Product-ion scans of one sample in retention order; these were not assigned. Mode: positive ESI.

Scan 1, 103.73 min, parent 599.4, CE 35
[181.1,6%] [197.1,6%] [203.2,6%] [207.1,4%] [209.1,10%] [221.1,41%]
[223.2,8%] [233.0,5%] [237.2,5%] [247.2,7%] [251.1,5%] [265.1,4%]
[273.1,4%] [281.2,7%] [287.3,4%] [299.3,10%] [313.3,6%] [315.3,4%]
[359.3,5%] [365.3,5%] [375.1,4%] [377.3,10%] [387.3,12%] [391.4,17%]
[401.3,5%] [415.3,5%] [419.4,13%] [431.2,11%] [441.4,7%] [443.3,5%]
[493.3,4%] [507.4,100%] [541.5,5%] [543.3,8%] [563.3,10%] [581.3,68%]

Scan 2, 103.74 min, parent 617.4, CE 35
[189.0,4%] [221.2,10%] [225.0,5%] [249.2,4%] [261.1,5%] [286.2,9%]
[287.1,6%] [297.0,6%] [299.2,6%] [312.3,4%] [313.2,8%] [325.2,4%]
[383.4,5%] [391.2,13%] [392.8,4%] [401.3,5%] [404.1,4%] [409.3,9%]
[431.1,12%] [446.6,5%] [453.2,4%] [457.0,4%] [507.3,6%] [523.8,4%]
[525.3,12%] [529.3,8%] [543.1,5%] [558.9,5%] [559.6,16%] [568.1,6%]
[571.3,5%] [581.5,18%] [588.5,5%] [598.8,10%] [599.4,100%] [600.3,8%]

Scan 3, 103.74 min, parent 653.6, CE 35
[201.0,11%] [205.0,10%] [214.9,18%] [218.9,14%] [233.0,8%] [257.3,7%]
[261.2,7%] [285.2,9%] [305.4,6%] [313.2,12%] [319.3,8%] [333.2,9%]
[351.1,9%] [355.1,13%] [369.3,16%] [371.0,12%] [383.3,100%] [389.2,21%]
[401.2,28%] [406.7,7%] [430.7,7%] [567.4,6%] [579.2,6%] [586.4,8%]
[593.3,8%] [599.5,6%] [603.2,10%] [604.0,9%] [604.8,6%] [607.2,6%]
[619.1,8%] [621.4,19%] [622.7,6%] [634.5,9%] [635.5,81%] [636.3,12%]

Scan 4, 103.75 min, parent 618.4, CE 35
[209.1,4%] [221.2,10%] [222.1,7%] [223.2,5%] [234.3,10%] [235.4,4%]
[309.9,7%] [312.2,7%] [315.1,9%] [327.3,7%] [359.2,4%] [392.4,10%]
[393.6,6%] [402.6,5%] [410.3,6%] [418.4,5%] [429.1,6%] [431.1,6%]
[453.4,5%] [486.3,5%] [490.3,4%] [495.3,4%] [502.6,5%] [527.4,6%]
[537.0,6%] [540.6,7%] [551.3,6%] [555.2,7%] [557.5,6%] [558.5,10%]
[564.9,6%] [569.1,5%] [582.2,7%] [599.7,28%] [600.5,100%] [603.4,6%]

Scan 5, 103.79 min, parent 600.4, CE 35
[181.1,11%] [195.0,9%] [207.1,12%] [209.2,19%] [221.1,74%] [222.1,14%]
[223.2,10%] [233.1,11%] [237.2,23%] [247.1,9%] [274.2,10%] [286.2,14%]
[287.2,15%] [299.1,19%] [303.2,11%] [313.3,18%] [325.3,15%] [352.2,60%]
[365.3,16%] [377.2,21%] [378.2,12%] [387.2,14%] [391.3,26%] [392.3,13%]
[419.3,29%] [420.4,10%] [431.4,19%] [441.3,15%] [507.4,100%] [508.4,69%]
[520.4,58%] [544.5,11%] [563.5,22%] [564.5,12%] [581.4,99%] [582.4,93%]

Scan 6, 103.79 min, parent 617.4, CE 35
[203.2,6%] [207.1,6%] [213.2,6%] [221.2,7%] [224.4,5%] [244.0,5%]
[265.5,5%] [279.1,6%] [286.5,6%] [299.2,9%] [301.2,6%] [310.3,6%]
[317.2,7%] [327.3,5%] [345.3,6%] [361.1,7%] [373.5,5%] [375.1,5%]
[378.4,5%] [379.4,5%] [388.4,5%] [391.3,8%] [415.4,5%] [461.6,5%]
[515.4,16%] [524.6,8%] [525.5,7%] [529.6,6%] [542.3,5%] [558.0,4%]
[559.6,14%] [563.3,5%] [574.5,10%] [581.1,10%] [598.8,16%] [599.5,100%]

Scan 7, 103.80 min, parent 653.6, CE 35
[187.0,6%] [201.1,37%] [215.1,32%] [229.1,7%] [232.9,10%] [243.0,7%]
[265.3,14%] [283.4,6%] [285.3,8%] [301.1,6%] [319.3,13%] [323.4,14%]
[333.1,13%] [341.2,17%] [345.2,8%] [355.2,15%] [369.3,7%] [371.1,9%]
[381.3,6%] [383.2,100%] [389.1,9%] [401.3,24%] [406.9,21%] [505.2,7%]
[527.3,6%] [533.4,6%] [585.8,7%] [586.7,7%] [597.7,7%] [603.4,22%]
[604.4,22%] [621.3,26%] [622.3,7%] [634.5,13%] [635.4,55%] [636.4,23%]

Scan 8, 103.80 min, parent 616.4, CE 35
[220.9,18%] [222.1,12%] [237.1,15%] [247.1,17%] [287.3,19%] [288.2,14%]
[297.9,11%] [299.3,19%] [309.5,21%] [312.4,14%] [317.2,11%] [327.2,14%]
[352.3,11%] [363.6,12%] [390.3,17%] [417.3,25%] [426.3,14%] [430.2,18%]
[437.3,11%] [445.4,26%] [497.3,11%] [510.2,20%] [514.2,16%] [517.7,16%]
[523.5,44%] [524.4,37%] [536.5,13%] [549.1,15%] [558.5,23%] [567.1,15%]
[580.3,16%] [585.2,11%] [597.9,56%] [598.5,100%] [599.1,14%] [601.2,24%]

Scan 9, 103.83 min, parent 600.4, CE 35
[203.0,12%] [209.0,9%] [221.0,49%] [222.2,16%] [237.2,15%] [247.2,15%]
[248.2,12%] [286.1,13%] [287.2,18%] [299.2,20%] [312.3,8%] [321.3,9%]
[325.3,13%] [333.0,9%] [352.2,57%] [361.4,8%] [375.4,9%] [377.4,14%]
[387.3,12%] [388.2,16%] [391.3,21%] [392.4,13%] [413.3,9%] [415.3,9%]
[419.3,24%] [420.4,15%] [431.4,11%] [432.4,14%] [502.4,8%] [507.4,44%]
[508.4,59%] [520.3,62%] [543.4,11%] [581.4,61%] [582.4,100%] [585.4,10%]

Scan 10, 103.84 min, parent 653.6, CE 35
[191.1,14%] [200.9,15%] [215.0,15%] [219.0,11%] [229.0,13%] [233.0,16%]
[319.1,10%] [323.2,15%] [327.1,23%] [333.1,30%] [341.1,15%] [351.0,28%]
[355.3,20%] [369.2,38%] [371.2,14%] [383.4,100%] [389.3,33%] [401.1,52%]
[425.3,10%] [533.3,12%] [565.1,10%] [567.5,10%] [585.4,19%] [586.5,22%]
[595.5,11%] [603.3,37%] [604.3,35%] [617.9,10%] [619.2,13%] [621.4,15%]
[622.4,9%] [623.3,12%] [634.8,15%] [635.5,72%] [636.3,35%] [653.8,10%]

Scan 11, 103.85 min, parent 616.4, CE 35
[181.1,10%] [208.0,18%] [209.4,10%] [221.1,43%] [234.3,15%] [247.1,13%]
[259.2,17%] [287.2,16%] [299.3,10%] [307.4,15%] [309.3,11%] [327.3,13%]
[361.4,11%] [386.9,15%] [389.2,10%] [390.3,15%] [399.3,12%] [418.2,12%]
[441.4,11%] [443.4,12%] [445.4,21%] [479.5,11%] [510.5,13%] [514.4,19%]
[523.3,34%] [524.4,59%] [537.4,12%] [549.1,10%] [557.7,16%] [558.3,11%]
[567.3,26%] [580.4,12%] [597.5,30%] [598.5,100%] [599.5,14%] [601.5,12%]

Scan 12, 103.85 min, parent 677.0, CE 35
[257.5,12%] [280.9,9%] [289.4,16%] [311.1,9%] [333.4,10%] [335.3,12%]
[404.1,14%] [406.5,9%] [429.3,15%] [431.5,9%] [458.3,11%] [517.4,12%]
[519.8,11%] [527.2,9%] [559.4,16%] [587.4,14%] [588.7,10%] [591.0,28%]
[603.4,22%] [609.4,22%] [611.3,16%] [614.6,11%] [616.6,21%] [617.5,18%]
[619.3,10%] [622.0,10%] [623.2,25%] [627.3,16%] [631.3,21%] [632.5,13%]
[640.4,15%] [641.4,21%] [644.7,14%] [645.4,16%] [658.6,100%] [659.6,43%]

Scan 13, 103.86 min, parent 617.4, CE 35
[189.0,6%] [203.1,7%] [204.9,5%] [208.0,5%] [220.9,10%] [229.2,5%]
[247.1,9%] [259.2,5%] [287.2,10%] [300.0,6%] [305.9,6%] [314.3,5%]
[327.2,11%] [336.1,12%] [353.4,5%] [365.4,5%] [366.3,5%] [390.4,5%]
[409.3,5%] [410.4,7%] [431.3,6%] [486.3,6%] [487.3,9%] [512.9,5%]
[519.1,6%] [526.4,8%] [527.4,13%] [551.3,14%] [559.0,17%] [559.9,5%]
[569.5,7%] [582.9,15%] [599.9,21%] [600.5,100%] [601.5,5%] [603.1,4%]

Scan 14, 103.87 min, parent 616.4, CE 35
[221.1,17%] [234.2,9%] [247.1,8%] [249.3,7%] [287.4,15%] [299.2,7%]
[309.3,10%] [327.0,14%] [335.2,7%] [357.0,10%] [367.1,8%] [390.1,9%]
[408.4,6%] [414.4,8%] [415.4,8%] [418.3,6%] [427.3,7%] [430.3,12%]
[436.3,14%] [444.2,7%] [446.1,8%] [458.4,17%] [470.0,7%] [471.4,6%]
[497.2,8%] [510.2,15%] [524.3,33%] [557.5,7%] [558.4,21%] [566.6,11%]
[572.1,7%] [580.4,11%] [583.4,12%] [597.4,10%] [598.3,100%] [599.2,12%]

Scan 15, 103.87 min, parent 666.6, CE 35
[209.0,9%] [275.4,9%] [293.2,15%] [297.0,16%] [310.2,98%] [311.4,7%]
[338.3,9%] [355.2,46%] [423.4,12%] [431.5,10%] [457.5,12%] [476.2,14%]
[477.2,8%] [496.8,9%] [513.6,11%] [523.4,10%] [531.4,9%] [537.2,9%]
[552.0,9%] [559.5,22%] [569.6,9%] [571.1,12%] [575.3,10%] [583.6,16%]
[599.2,10%] [605.4,20%] [615.1,12%] [619.3,76%] [619.9,14%] [622.5,100%]
[636.6,21%] [641.0,16%] [649.4,10%] [650.5,50%] [651.4,13%] [652.7,10%]

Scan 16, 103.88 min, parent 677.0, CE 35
[271.0,15%] [283.5,18%] [319.7,16%] [325.3,18%] [341.1,20%] [349.6,25%]
[356.1,18%] [379.2,28%] [387.1,22%] [401.9,15%] [423.6,22%] [455.1,25%]
[487.1,15%] [489.0,16%] [495.7,21%] [503.4,15%] [522.2,15%] [535.5,29%]
[543.1,24%] [559.3,39%] [569.6,19%] [573.6,27%] [575.7,28%] [579.2,22%]
[590.8,20%] [598.6,15%] [605.3,18%] [613.1,40%] [615.3,41%] [617.4,21%]
[640.7,14%] [641.5,49%] [645.7,61%] [658.3,64%] [659.0,100%] [659.8,38%]

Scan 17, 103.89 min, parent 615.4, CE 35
[189.3,11%] [193.0,8%] [197.1,9%] [211.2,14%] [221.1,24%] [237.1,17%]
[247.5,15%] [279.0,11%] [300.0,12%] [307.2,8%] [323.3,11%] [329.2,8%]
[337.3,9%] [359.4,9%] [371.3,9%] [380.9,9%] [387.1,10%] [391.0,8%]
[415.3,20%] [441.5,11%] [445.0,12%] [447.5,11%] [453.3,9%] [478.0,11%]
[495.3,11%] [523.4,100%] [539.4,10%] [541.3,10%] [557.7,29%] [566.6,11%]
[579.4,22%] [582.7,8%] [583.6,14%] [596.9,55%] [597.5,78%] [598.5,10%]

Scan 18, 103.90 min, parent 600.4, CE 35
[221.1,29%] [222.2,16%] [237.2,20%] [238.1,14%] [274.1,10%] [281.1,10%]
[287.2,19%] [294.4,8%] [299.4,13%] [303.3,14%] [312.3,10%] [313.6,8%]
[315.2,9%] [325.2,9%] [352.3,11%] [353.2,33%] [355.0,9%] [364.5,10%]
[373.4,9%] [378.1,11%] [389.3,8%] [403.3,10%] [420.4,9%] [433.4,8%]
[455.5,9%] [503.3,21%] [508.4,19%] [509.3,34%] [520.3,19%] [521.4,59%]
[533.7,11%] [543.3,8%] [545.5,11%] [555.5,8%] [565.3,10%] [583.4,100%]

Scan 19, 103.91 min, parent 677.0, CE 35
[197.1,12%] [236.0,13%] [256.3,13%] [271.0,10%] [354.1,14%] [383.1,23%]
[409.4,10%] [420.8,12%] [430.8,18%] [432.3,21%] [437.2,14%] [444.3,15%]
[472.4,12%] [487.0,16%] [505.5,10%] [515.6,15%] [563.6,14%] [570.2,14%]
[576.7,15%] [590.2,23%] [591.4,12%] [601.7,15%] [604.1,10%] [609.2,32%]
[613.3,23%] [617.0,16%] [619.6,13%] [623.4,11%] [627.5,49%] [630.7,18%]
[633.4,13%] [641.5,10%] [643.2,14%] [644.5,16%] [658.5,100%] [659.6,41%]

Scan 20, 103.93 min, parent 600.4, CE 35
[181.1,8%] [187.1,7%] [197.2,9%] [222.2,15%] [237.2,11%] [238.1,14%]
[248.2,18%] [251.5,7%] [267.2,7%] [273.2,14%] [307.2,15%] [314.8,14%]
[341.9,7%] [343.3,18%] [352.2,9%] [353.4,9%] [376.2,11%] [383.3,12%]
[417.3,11%] [455.2,8%] [459.4,10%] [483.5,12%] [486.6,12%] [489.5,8%]
[503.6,7%] [510.2,27%] [521.3,23%] [522.4,53%] [526.6,7%] [540.4,7%]
[541.5,8%] [544.5,11%] [549.2,11%] [566.4,12%] [582.4,8%] [584.3,100%]

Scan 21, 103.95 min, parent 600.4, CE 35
[197.1,7%] [221.2,33%] [222.1,27%] [223.2,9%] [234.4,7%] [235.2,8%]
[237.0,10%] [238.1,7%] [249.2,10%] [274.8,10%] [286.1,8%] [304.3,7%]
[313.2,12%] [314.3,10%] [325.2,10%] [326.3,12%] [341.1,10%] [352.3,29%]
[353.4,43%] [377.4,8%] [419.7,7%] [468.5,8%] [491.3,8%] [503.2,11%]
[504.5,8%] [508.3,32%] [509.3,31%] [520.4,30%] [521.4,48%] [543.7,12%]
[557.6,14%] [565.5,11%] [568.5,10%] [582.7,16%] [583.4,100%] [584.5,9%]

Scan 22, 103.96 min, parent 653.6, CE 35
[186.9,14%] [190.9,13%] [201.0,19%] [215.0,19%] [225.0,10%] [229.1,11%]
[243.1,10%] [247.2,11%] [249.0,10%] [265.2,11%] [281.0,56%] [285.2,13%]
[297.0,26%] [298.6,15%] [328.2,10%] [333.4,20%] [355.2,73%] [370.3,24%]
[371.1,22%] [372.8,14%] [383.2,100%] [384.4,43%] [389.3,21%] [401.2,41%]
[402.3,11%] [418.9,13%] [430.9,9%] [459.7,16%] [542.1,9%] [545.4,9%]
[569.4,14%] [587.4,28%] [605.4,50%] [621.8,10%] [623.5,29%] [636.4,63%]

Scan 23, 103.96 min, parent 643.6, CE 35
[216.8,7%] [226.8,7%] [235.0,6%] [282.1,14%] [295.0,8%] [299.1,8%]
[303.1,9%] [307.2,7%] [308.3,15%] [321.4,9%] [325.4,9%] [327.2,7%]
[331.4,7%] [334.8,9%] [336.2,14%] [356.2,11%] [393.6,12%] [399.3,7%]
[428.6,6%] [447.0,11%] [459.4,6%] [467.4,8%] [500.4,13%] [508.8,7%]
[570.4,12%] [577.4,25%] [586.5,27%] [587.5,7%] [594.8,21%] [595.4,45%]
[598.6,13%] [600.7,7%] [613.4,7%] [626.4,100%] [627.3,39%] [634.9,9%]

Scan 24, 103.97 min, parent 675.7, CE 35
[266.7,12%] [313.3,7%] [383.3,13%] [387.3,12%] [411.5,7%] [421.5,8%]
[429.5,21%] [455.1,9%] [485.2,10%] [489.4,8%] [493.5,10%] [511.5,17%]
[516.1,21%] [528.9,7%] [536.2,7%] [545.3,10%] [551.4,12%] [552.5,9%]
[557.3,13%] [563.0,7%] [567.6,13%] [573.8,10%] [577.3,12%] [585.7,7%]
[601.7,7%] [607.3,8%] [613.6,7%] [615.4,31%] [629.3,12%] [638.8,15%]
[640.3,15%] [640.9,9%] [643.3,13%] [657.4,100%] [658.1,10%] [658.7,9%]

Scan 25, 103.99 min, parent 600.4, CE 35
[208.1,7%] [209.0,8%] [220.1,10%] [221.1,14%] [222.0,9%] [237.2,12%]
[238.3,8%] [248.1,15%] [267.2,7%] [273.2,9%] [274.3,9%] [283.0,8%]
[286.1,9%] [300.3,20%] [325.3,7%] [326.4,20%] [352.3,40%] [353.3,76%]
[361.5,7%] [365.3,9%] [390.3,7%] [403.4,7%] [425.4,8%] [437.2,8%]
[461.5,9%] [464.4,7%] [503.3,11%] [507.2,8%] [508.2,26%] [509.4,65%]
[520.4,15%] [521.4,63%] [565.7,12%] [568.5,9%] [583.4,100%] [584.3,10%]

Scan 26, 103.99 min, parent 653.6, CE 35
[187.0,14%] [201.2,39%] [215.2,22%] [219.1,17%] [233.3,12%] [281.1,46%]
[287.3,15%] [297.1,23%] [319.0,11%] [327.1,15%] [333.5,27%] [334.3,10%]
[341.0,16%] [345.3,11%] [355.0,61%] [356.2,12%] [369.4,15%] [371.1,28%]
[373.4,15%] [377.3,12%] [383.3,100%] [384.4,47%] [389.1,29%] [401.1,22%]
[402.3,22%] [406.7,14%] [422.9,13%] [577.2,22%] [587.4,23%] [597.2,14%]
[604.8,24%] [605.5,35%] [622.6,11%] [623.4,42%] [635.8,16%] [636.6,31%]

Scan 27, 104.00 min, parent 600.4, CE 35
[183.1,14%] [221.1,15%] [238.2,14%] [249.2,13%] [251.0,15%] [269.6,13%]
[276.7,16%] [279.2,18%] [300.2,19%] [301.1,13%] [303.2,22%] [354.3,30%]
[369.1,14%] [370.1,13%] [390.5,13%] [403.5,22%] [407.3,14%] [454.0,16%]
[468.2,16%] [479.3,17%] [486.4,15%] [507.5,14%] [510.5,51%] [521.3,47%]
[522.4,39%] [525.3,19%] [530.2,13%] [534.8,22%] [542.5,13%] [544.0,12%]
[553.1,33%] [556.7,15%] [570.4,21%] [583.6,25%] [584.4,100%] [585.1,15%]

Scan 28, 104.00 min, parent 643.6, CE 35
[223.4,10%] [275.3,22%] [307.0,10%] [323.3,22%] [327.0,33%] [336.2,18%]
[337.1,13%] [338.4,11%] [357.7,26%] [372.8,14%] [395.5,11%] [413.5,13%]
[419.5,10%] [429.2,9%] [439.0,15%] [444.9,13%] [447.5,15%] [463.1,10%]
[473.8,12%] [490.4,11%] [500.6,10%] [509.0,11%] [517.2,14%] [537.2,13%]
[547.3,10%] [557.7,14%] [577.4,39%] [586.8,37%] [595.4,38%] [598.6,11%]
[608.4,28%] [609.1,22%] [612.8,28%] [616.3,13%] [626.6,100%] [627.5,14%]

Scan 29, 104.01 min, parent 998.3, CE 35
[285.1,26%] [287.3,20%] [294.1,59%] [357.9,32%] [369.4,50%] [397.3,38%]
[415.1,34%] [449.1,22%] [459.3,19%] [491.2,23%] [492.3,62%] [616.4,64%]
[619.1,27%] [657.5,39%] [722.4,43%] [734.8,64%] [740.5,22%] [741.3,36%]
[785.3,39%] [827.7,19%] [834.5,27%] [868.7,49%] [878.4,27%] [897.9,34%]
[925.6,26%] [931.8,27%] [936.3,54%] [937.0,25%] [937.8,99%] [939.5,25%]
[941.1,20%] [951.7,100%] [953.9,64%] [963.6,38%] [969.3,45%] [998.1,36%]

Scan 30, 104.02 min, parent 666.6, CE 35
[207.4,11%] [233.3,9%] [256.2,11%] [263.1,8%] [281.1,11%] [311.6,21%]
[381.2,15%] [385.2,9%] [405.4,9%] [460.4,12%] [462.7,11%] [465.3,11%]
[473.2,8%] [524.7,14%] [527.3,8%] [535.3,8%] [575.4,13%] [578.5,12%]
[585.5,43%] [589.4,15%] [592.5,10%] [599.5,85%] [603.4,29%] [609.4,9%]
[610.2,10%] [617.0,100%] [617.8,19%] [620.0,10%] [629.8,9%] [630.5,17%]
[632.6,19%] [633.7,8%] [634.6,34%] [635.3,61%] [647.6,40%] [648.4,94%]

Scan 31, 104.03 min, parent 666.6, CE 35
[214.3,13%] [235.0,11%] [263.1,10%] [295.3,14%] [311.3,12%] [323.3,13%]
[358.6,10%] [363.2,12%] [407.1,9%] [427.2,10%] [437.4,9%] [459.6,11%]
[477.2,19%] [491.3,10%] [507.0,10%] [509.5,24%] [547.4,21%] [563.0,13%]
[565.5,12%] [567.4,8%] [575.8,16%] [579.2,15%] [593.6,12%] [600.0,35%]
[603.5,11%] [604.5,28%] [607.5,19%] [608.4,11%] [617.2,22%] [618.6,44%]
[631.4,17%] [635.0,15%] [636.5,25%] [649.1,19%] [649.7,100%] [650.6,15%]

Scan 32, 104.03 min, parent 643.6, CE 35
[255.0,16%] [265.0,8%] [267.0,11%] [281.1,11%] [284.1,13%] [285.8,8%]
[318.1,9%] [335.3,74%] [336.4,24%] [355.0,33%] [356.0,12%] [370.9,17%]
[372.0,24%] [379.1,9%] [446.2,12%] [454.8,11%] [480.3,11%] [484.2,9%]
[506.3,19%] [513.4,15%] [529.3,22%] [540.6,8%] [543.1,10%] [553.8,11%]
[562.1,12%] [580.1,10%] [583.2,17%] [585.5,58%] [594.4,11%] [597.9,24%]
[599.5,19%] [607.4,16%] [610.9,10%] [612.4,21%] [625.3,100%] [626.2,11%]

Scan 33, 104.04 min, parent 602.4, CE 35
[183.2,9%] [199.1,12%] [208.2,9%] [221.1,11%] [222.1,16%] [238.1,11%]
[245.1,11%] [259.4,9%] [263.2,10%] [266.7,10%] [318.3,11%] [326.5,9%]
[333.2,8%] [353.3,24%] [354.4,18%] [366.3,10%] [379.3,9%] [385.3,10%]
[391.2,11%] [393.2,9%] [401.1,16%] [450.4,11%] [455.0,9%] [465.3,9%]
[476.8,15%] [492.4,27%] [504.3,11%] [510.5,11%] [521.3,27%] [522.3,54%]
[533.5,13%] [553.2,11%] [560.5,14%] [566.4,14%] [584.2,100%] [585.5,28%]

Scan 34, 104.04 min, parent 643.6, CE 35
[291.1,11%] [303.3,18%] [307.7,11%] [327.4,12%] [335.2,60%] [336.4,81%]
[337.4,13%] [343.2,13%] [354.5,11%] [357.2,27%] [373.1,16%] [396.5,11%]
[403.1,11%] [408.4,14%] [464.6,13%] [469.3,21%] [491.3,15%] [495.4,13%]
[507.3,20%] [513.1,11%] [530.1,16%] [543.4,19%] [555.7,19%] [556.6,14%]
[559.3,12%] [577.3,25%] [580.2,13%] [584.2,20%] [585.9,28%] [586.6,30%]
[595.3,35%] [598.5,48%] [599.6,18%] [626.5,100%] [627.4,39%] [628.3,15%]

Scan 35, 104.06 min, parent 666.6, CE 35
[206.6,17%] [217.4,19%] [255.5,23%] [273.1,13%] [281.0,19%] [312.5,37%]
[337.3,20%] [370.9,15%] [389.0,13%] [389.6,20%] [397.4,17%] [401.3,13%]
[407.0,14%] [423.5,14%] [433.3,15%] [465.6,16%] [467.5,17%] [481.5,13%]
[518.8,18%] [549.3,18%] [551.3,14%] [559.6,13%] [561.8,14%] [569.3,29%]
[582.7,32%] [600.7,30%] [604.6,14%] [605.7,28%] [607.3,15%] [611.0,50%]
[618.2,83%] [621.3,34%] [631.6,61%] [636.1,26%] [649.3,100%] [650.0,81%]

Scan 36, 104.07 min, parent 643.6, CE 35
[236.6,16%] [301.1,11%] [308.4,39%] [335.4,100%] [363.1,12%] [369.5,14%]
[371.3,11%] [372.1,10%] [381.2,29%] [396.8,11%] [409.2,12%] [429.1,11%]
[453.5,10%] [457.3,10%] [493.3,16%] [511.4,14%] [516.5,14%] [530.1,25%]
[550.3,10%] [555.6,23%] [557.9,18%] [567.3,21%] [575.8,25%] [576.4,10%]
[578.5,17%] [580.4,11%] [585.5,66%] [594.4,35%] [597.5,50%] [601.3,13%]
[608.2,11%] [611.9,20%] [625.2,84%] [625.9,49%] [627.7,11%] [643.4,15%]

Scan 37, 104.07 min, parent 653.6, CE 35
[201.0,11%] [201.9,11%] [215.0,21%] [218.9,17%] [275.0,9%] [280.9,30%]
[298.9,13%] [327.3,10%] [333.4,9%] [341.3,11%] [350.8,10%] [355.2,30%]
[356.3,14%] [369.4,19%] [370.5,11%] [371.2,17%] [383.3,100%] [384.2,50%]
[385.2,9%] [389.2,13%] [401.0,24%] [402.1,24%] [473.4,11%] [509.2,9%]
[531.5,10%] [587.4,35%] [591.4,10%] [594.5,10%] [597.4,11%] [605.4,65%]
[618.9,12%] [622.5,16%] [623.4,10%] [635.9,24%] [636.6,34%] [637.4,15%]

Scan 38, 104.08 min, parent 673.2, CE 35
[192.9,15%] [283.2,14%] [321.5,16%] [325.1,27%] [349.4,31%] [353.2,18%]
[367.2,15%] [425.3,14%] [427.4,24%] [431.3,15%] [447.6,31%] [455.3,29%]
[467.6,13%] [471.3,23%] [472.9,17%] [497.2,18%] [538.9,23%] [545.0,13%]
[556.6,15%] [557.5,15%] [565.1,22%] [587.8,15%] [590.9,14%] [599.5,15%]
[605.2,15%] [612.5,26%] [615.5,28%] [616.1,19%] [623.3,98%] [624.1,16%]
[628.0,14%] [637.4,24%] [639.5,17%] [641.1,38%] [654.5,100%] [655.7,89%]

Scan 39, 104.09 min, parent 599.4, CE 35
[181.1,3%] [195.0,3%] [203.1,3%] [207.1,4%] [209.0,5%] [221.1,21%]
[223.2,3%] [225.2,4%] [233.2,4%] [235.1,3%] [247.2,5%] [259.1,3%]
[263.3,3%] [281.2,6%] [287.3,5%] [299.2,6%] [359.4,3%] [364.2,3%]
[365.2,7%] [373.4,3%] [375.2,3%] [377.3,6%] [391.3,6%] [397.3,3%]
[413.4,3%] [415.4,4%] [419.4,4%] [431.3,3%] [441.4,5%] [489.3,3%]
[493.3,3%] [507.4,100%] [525.3,3%] [543.4,4%] [563.4,7%] [581.4,53%]

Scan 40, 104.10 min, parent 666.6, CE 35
[208.1,11%] [277.0,7%] [311.3,16%] [315.1,11%] [340.0,13%] [340.9,12%]
[349.5,9%] [366.2,9%] [381.5,11%] [444.2,11%] [475.2,14%] [476.5,7%]
[482.6,8%] [506.5,8%] [541.4,9%] [553.1,11%] [560.0,7%] [565.1,9%]
[585.7,13%] [588.9,14%] [592.4,6%] [599.4,43%] [603.3,18%] [609.4,11%]
[610.4,23%] [616.6,7%] [617.4,100%] [622.5,8%] [625.5,9%] [630.7,6%]
[634.4,30%] [635.5,47%] [647.5,15%] [648.4,46%] [649.3,59%] [666.6,7%]

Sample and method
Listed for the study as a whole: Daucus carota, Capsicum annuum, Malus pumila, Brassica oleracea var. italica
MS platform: LTQ-FT (Thermo Fisher Scientific)
Sample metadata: organism: Brassica rapa var. pekinensis; tissue: shoot; isolate: KDRI2022_SE62_KP005
Data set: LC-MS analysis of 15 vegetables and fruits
